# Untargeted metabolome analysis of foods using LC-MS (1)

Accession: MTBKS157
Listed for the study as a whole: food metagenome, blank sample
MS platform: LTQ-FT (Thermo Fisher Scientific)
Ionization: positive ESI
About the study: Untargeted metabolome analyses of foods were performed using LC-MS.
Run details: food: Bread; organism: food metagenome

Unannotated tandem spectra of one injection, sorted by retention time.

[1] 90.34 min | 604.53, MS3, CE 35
- dominant [>50%]: 263.2549; 264.3479; 265.2715; 266.8768; 319.4647; 320.4318; 341.1455
- major [15-50%]: 209.9840; 236.0428; 245.1881; 246.1247; 247.6730; 267.9860; 273.0876; 302.4654; 323.6301; 336.4603; 341.7588; 512.7392; 529.5929; 530.8459; 534.8193

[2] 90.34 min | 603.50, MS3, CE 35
- dominant [>50%]: 249.2782; 265.1141
- major [15-50%]: 235.1997; 261.2062; 263.4956; 266.8362; 319.3325; 389.4646; 529.7427
- minor [4-15%]: 599.7250

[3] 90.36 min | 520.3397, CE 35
- dominant [>50%]: 503.4221
- major [15-50%]: 502.6063
- minor [4-15%]: 184.0847

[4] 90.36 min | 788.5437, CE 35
- dominant [>50%]: 604.6684
- minor [4-15%]: 603.5528
- trace [<4%]: 261.1870; 446.8668; 508.0037

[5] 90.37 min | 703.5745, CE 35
- dominant [>50%]: 686.5585; 687.5984
- major [15-50%]: 564.6000; 628.5328
- minor [4-15%]: 208.9234; 308.3267; 354.3734; 397.1268; 467.1685; 543.5106; 551.3732; 627.7092; 651.5013; 662.0169; 668.6141
- trace [<4%]: 311.3101; 450.4748; 563.5670

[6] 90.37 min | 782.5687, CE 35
- dominant [>50%]: 520.3472; 521.5054
- major [15-50%]: 262.2342; 503.3310; 522.7842; 628.4010; 649.6849
- minor [4-15%]: 325.1665; 747.8748

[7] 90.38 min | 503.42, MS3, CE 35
- dominant [>50%]: 444.3376
- major [15-50%]: 443.4635
- trace [<4%]: 155.0030; 181.0698; 264.3091

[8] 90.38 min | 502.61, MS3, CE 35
- dominant [>50%]: 443.3053
- major [15-50%]: 444.3336
- minor [4-15%]: 181.0384
- trace [<4%]: 163.0266

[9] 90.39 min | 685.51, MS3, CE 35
- dominant [>50%]: 626.4293

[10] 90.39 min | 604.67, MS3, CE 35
- dominant [>50%]: 265.1954; 266.4586; 548.6295
- major [15-50%]: 174.3143; 175.2209; 248.0717; 263.1870; 321.3250; 322.0429; 341.6176; 530.6312; 576.7881
- minor [4-15%]: 173.3356; 215.2286; 261.2545; 338.1190; 342.4597; 512.7326

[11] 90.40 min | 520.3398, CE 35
- dominant [>50%]: 502.4262; 503.4304
- major [15-50%]: 184.0629
- trace [<4%]: 185.1089

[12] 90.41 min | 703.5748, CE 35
- dominant [>50%]: 685.4836
- major [15-50%]: 686.5509
- minor [4-15%]: 424.2780; 432.7079; 626.5451
- trace [<4%]: 493.0815; 520.2897; 563.5333

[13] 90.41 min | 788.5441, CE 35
- dominant [>50%]: 603.5579; 604.5688
- trace [<4%]: 690.6385

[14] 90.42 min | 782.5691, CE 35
- dominant [>50%]: 500.3478; 503.2054; 609.7131; 642.4730
- major [15-50%]: 479.5139; 496.7746; 521.4462; 748.5264
- minor [4-15%]: 417.3014; 520.7780; 633.3374

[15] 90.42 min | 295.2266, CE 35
- dominant [>50%]: 278.1653
- major [15-50%]: 277.2959

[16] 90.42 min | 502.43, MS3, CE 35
- dominant [>50%]: 443.2685
- major [15-50%]: 444.3779
- minor [4-15%]: 180.8820; 307.4503
- trace [<4%]: 162.8551

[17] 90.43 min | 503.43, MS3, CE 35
- dominant [>50%]: 444.2791
- minor [4-15%]: 443.4438
- trace [<4%]: 203.6945; 307.4279

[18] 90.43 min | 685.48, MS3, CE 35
- dominant [>50%]: 626.4913
- major [15-50%]: 502.6271
- minor [4-15%]: 247.0710; 248.5236; 264.3265; 475.2855; 516.1552; 549.1725; 639.5225
- trace [<4%]: 211.9539; 236.1500; 543.3549

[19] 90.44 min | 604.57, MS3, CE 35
- dominant [>50%]: 265.2364
- major [15-50%]: 245.0491; 247.3324; 263.2288; 264.0892; 266.2897; 284.3240; 319.2635; 321.4844; 341.4598
- minor [4-15%]: 178.0275; 207.1015; 246.6800; 277.1965; 324.1115; 342.3340; 349.5593; 529.9462
- trace [<4%]: 176.0758

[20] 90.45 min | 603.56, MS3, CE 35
- dominant [>50%]: 215.2615; 223.3879; 263.3531; 265.3347; 511.6228
- major [15-50%]: 203.0404; 267.2114; 323.2743

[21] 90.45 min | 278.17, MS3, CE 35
- dominant [>50%]: 260.2383
- major [15-50%]: 150.0830; 162.0701; 164.0552; 166.1593; 180.1523; 194.1902; 196.2450; 208.1225; 232.2494; 236.1522; 242.2250
- minor [4-15%]: 135.9696; 147.3126; 148.1190; 149.2367; 161.1411; 165.1186; 179.0050; 186.0480; 207.1989; 250.2684

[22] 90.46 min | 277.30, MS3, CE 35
- dominant [>50%]: 259.2762
- major [15-50%]: 77.3114; 104.9402; 121.0222; 144.9046; 147.2125; 159.0497; 161.0287; 162.9472; 165.0812; 176.8409; 185.2050; 193.1084; 207.0751; 217.2345; 221.1911; 231.0668; 241.2712
- minor [4-15%]: 93.1926; 135.0892; 195.3657; 235.4402

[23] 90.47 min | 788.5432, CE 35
- dominant [>50%]: 603.5082

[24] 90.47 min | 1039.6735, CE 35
- dominant [>50%]: 520.3636
- major [15-50%]: 502.3740
- minor [4-15%]: 534.3843; 623.3460
- trace [<4%]: 980.5032

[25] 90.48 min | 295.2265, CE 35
- dominant [>50%]: 278.1842
- major [15-50%]: 277.4316

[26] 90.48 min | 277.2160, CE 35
- dominant [>50%]: 235.1491; 241.2231; 259.2491
- major [15-50%]: 135.0153; 147.0514; 149.0296; 161.1347; 162.9958; 165.1731; 179.0991; 185.1181; 207.1255; 217.2672; 221.0709; 231.1981
- minor [4-15%]: 121.0488; 171.1354; 175.1704; 177.1790; 189.1618; 193.1570; 195.1559

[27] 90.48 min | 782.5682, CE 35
- dominant [>50%]: 688.1540

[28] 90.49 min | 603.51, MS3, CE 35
- dominant [>50%]: 265.2847
- major [15-50%]: 263.2497; 267.4213; 529.5020
- minor [4-15%]: 178.6347; 189.1371; 193.2301; 226.3027; 235.3180; 245.0877; 249.5071; 259.3069; 302.9391; 319.5752; 336.4873; 389.3929; 403.4942
- trace [<4%]: 203.3665; 215.1355; 237.0396; 291.4109; 547.8603

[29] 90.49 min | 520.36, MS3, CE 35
- dominant [>50%]: 502.4306
- minor [4-15%]: 183.9155

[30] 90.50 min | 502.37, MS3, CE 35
- dominant [>50%]: 443.4715
- major [15-50%]: 244.2774; 374.9197

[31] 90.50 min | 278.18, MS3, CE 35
- dominant [>50%]: 260.2167
- major [15-50%]: 164.1652; 166.1117; 172.1180; 180.1021; 208.1310; 222.1840; 232.0457; 242.2664
- minor [4-15%]: 135.0577; 136.0231; 147.1728; 149.0616; 150.0663; 162.0783; 165.2215; 176.1266; 179.1036; 186.1005; 207.0773; 218.3027; 236.0809

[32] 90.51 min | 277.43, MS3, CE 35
- dominant [>50%]: 148.9736; 165.0809; 179.1078; 207.1352; 221.0241; 235.1210; 241.1976; 259.1821
- major [15-50%]: 91.1070; 109.0924; 121.0783; 135.1085; 136.8810; 147.1362; 158.2798; 159.2265; 161.1188; 193.1032; 217.3154; 231.1744; 236.3049; 260.2389

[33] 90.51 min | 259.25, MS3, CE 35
- dominant [>50%]: 241.2413
- major [15-50%]: 189.1349; 231.0958
- minor [4-15%]: 133.0023; 135.2481; 136.9370; 145.1309; 146.7486; 157.2760; 160.9920; 170.8289; 179.1348; 199.0595; 213.3442; 215.3047; 216.9811
- trace [<4%]: 120.9126; 159.2951; 165.2583; 171.4327; 173.2697; 211.3640

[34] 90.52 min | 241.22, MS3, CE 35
- dominant [>50%]: 171.1470; 185.0157
- major [15-50%]: 143.0327; 173.1584; 199.1191
- minor [4-15%]: 81.0751; 104.8949; 132.6268; 144.8686; 156.9322; 159.1996; 213.0646
- trace [<4%]: 128.9074; 131.1280

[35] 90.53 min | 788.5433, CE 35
- dominant [>50%]: 603.5253

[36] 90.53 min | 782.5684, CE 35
- dominant [>50%]: 262.1479; 733.0506
- major [15-50%]: 324.1412; 443.8547; 502.2719; 504.7160; 526.6808; 687.3208

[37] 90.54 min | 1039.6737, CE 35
- dominant [>50%]: 520.3946
- major [15-50%]: 502.4421
- minor [4-15%]: 534.4506; 623.2885
- trace [<4%]: 980.7942

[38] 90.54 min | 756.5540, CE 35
- dominant [>50%]: 500.3954; 615.4222; 722.8389
- major [15-50%]: 335.6968; 476.4250; 478.3529; 496.5450; 564.8501; 614.2480; 687.1866; 726.9363; 737.3608
- minor [4-15%]: 579.7550; 639.7187; 653.2376; 656.9003; 697.2572; 738.6727

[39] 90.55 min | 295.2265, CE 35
- dominant [>50%]: 278.2104
- minor [4-15%]: 277.3189

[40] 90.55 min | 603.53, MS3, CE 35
- dominant [>50%]: 265.2692; 267.1717; 319.4703
- major [15-50%]: 243.2302; 249.1556; 263.2434; 321.2743; 337.1846; 529.5831
- minor [4-15%]: 175.4343; 189.1613; 190.9647; 203.1234; 235.3026; 245.4095; 255.2271; 279.4852; 335.2105; 340.8762; 341.7599; 447.4003; 547.7875

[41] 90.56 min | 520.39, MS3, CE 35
- dominant [>50%]: 502.4859
- major [15-50%]: 184.1110

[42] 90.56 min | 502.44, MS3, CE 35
- dominant [>50%]: 443.2886
- minor [4-15%]: 151.3250; 191.8499; 319.4431
- trace [<4%]: 245.7335

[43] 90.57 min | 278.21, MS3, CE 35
- dominant [>50%]: 242.1693; 260.1562
- major [15-50%]: 166.1092; 180.1265; 208.3293
- minor [4-15%]: 134.9319; 149.1333; 150.0200; 162.0721; 163.1654; 164.1009; 165.1156; 172.2562; 178.2260; 179.1939; 186.1250; 200.1692; 207.5785; 217.9766; 222.1489; 232.2094; 236.1480

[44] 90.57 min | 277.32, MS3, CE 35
- dominant [>50%]: 222.3873
- major [15-50%]: 95.0550; 98.8491; 106.8593; 121.4377; 149.2184; 192.2339; 241.0272; 242.4346; 259.2082

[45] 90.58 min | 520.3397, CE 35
- dominant [>50%]: 502.3951
- major [15-50%]: 184.0101

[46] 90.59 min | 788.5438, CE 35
- dominant [>50%]: 603.5347

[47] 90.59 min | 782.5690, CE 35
- dominant [>50%]: 262.1013
- major [15-50%]: 243.9175; 478.5571; 504.4947; 518.7119; 526.2584; 597.7795; 764.0768
- minor [4-15%]: 264.1439; 395.3561; 500.4148; 520.5377; 522.5518; 523.3768; 544.3968; 599.4788; 608.6218; 627.5080; 732.5916; 736.4264; 765.1910; 765.8798

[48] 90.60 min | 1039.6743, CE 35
- dominant [>50%]: 520.3597
- major [15-50%]: 502.4155
- minor [4-15%]: 534.4866; 623.2284

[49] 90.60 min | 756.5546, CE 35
- dominant [>50%]: 580.5044; 615.4420
- major [15-50%]: 394.1158; 478.6509; 500.1824
- minor [4-15%]: 638.5176

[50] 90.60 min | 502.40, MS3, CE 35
- dominant [>50%]: 443.2911

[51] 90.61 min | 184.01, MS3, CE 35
- dominant [>50%]: 85.8990; 124.9570
- minor [4-15%]: 60.0044; 104.1151

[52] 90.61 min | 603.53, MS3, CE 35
- dominant [>50%]: 265.3467; 319.2417
- major [15-50%]: 249.1061; 263.1305; 267.2129; 321.4018; 341.4200; 529.6484
- minor [4-15%]: 205.1884; 222.8632; 235.2002; 245.3246; 247.1542; 279.0666; 303.4514; 317.1786; 399.5581; 463.4142; 511.5071; 547.7285
- trace [<4%]: 191.2004; 431.3632

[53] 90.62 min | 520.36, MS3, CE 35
- dominant [>50%]: 502.4883
- minor [4-15%]: 184.0634

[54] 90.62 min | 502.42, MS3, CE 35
- dominant [>50%]: 443.3234
- minor [4-15%]: 149.1342; 263.5764

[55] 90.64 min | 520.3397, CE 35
- dominant [>50%]: 502.4386
- minor [4-15%]: 183.9737

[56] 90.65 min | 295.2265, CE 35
- dominant [>50%]: 277.1799

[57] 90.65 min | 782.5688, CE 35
- dominant [>50%]: 225.1380; 261.9471; 403.4040; 500.2924
- major [15-50%]: 443.2613; 478.8498; 496.3828; 599.4600; 616.3449; 641.8139; 764.5701; 765.5615

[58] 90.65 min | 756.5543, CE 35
- dominant [>50%]: 566.1584; 615.5640; 726.7036
- major [15-50%]: 223.2816; 518.2950; 573.8367; 613.0772
- minor [4-15%]: 428.7775

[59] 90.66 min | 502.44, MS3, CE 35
- dominant [>50%]: 443.2575
- minor [4-15%]: 162.9099
- trace [<4%]: 180.9440

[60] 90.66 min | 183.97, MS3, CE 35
- dominant [>50%]: 85.9720
- major [15-50%]: 124.8209
- minor [4-15%]: 166.2155
- trace [<4%]: 59.8456; 71.1524

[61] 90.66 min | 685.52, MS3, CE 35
- dominant [>50%]: 626.5404
- major [15-50%]: 264.4472; 400.2520; 438.9576; 502.4771; 516.6282
- minor [4-15%]: 280.2754

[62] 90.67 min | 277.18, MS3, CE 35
- dominant [>50%]: 241.2217; 259.1666
- major [15-50%]: 135.0617; 149.0178; 161.0757; 163.1579; 165.1394; 175.0423; 179.0867; 185.0558; 207.0798; 221.1984; 231.2310
- minor [4-15%]: 121.0083; 147.0746; 171.1589; 173.1785; 189.0452; 193.1402; 199.1003; 217.2094; 235.2093

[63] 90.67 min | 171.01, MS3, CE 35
- dominant [>50%]: 124.9007; 143.0261
- major [15-50%]: 135.0415
- minor [4-15%]: 153.2683
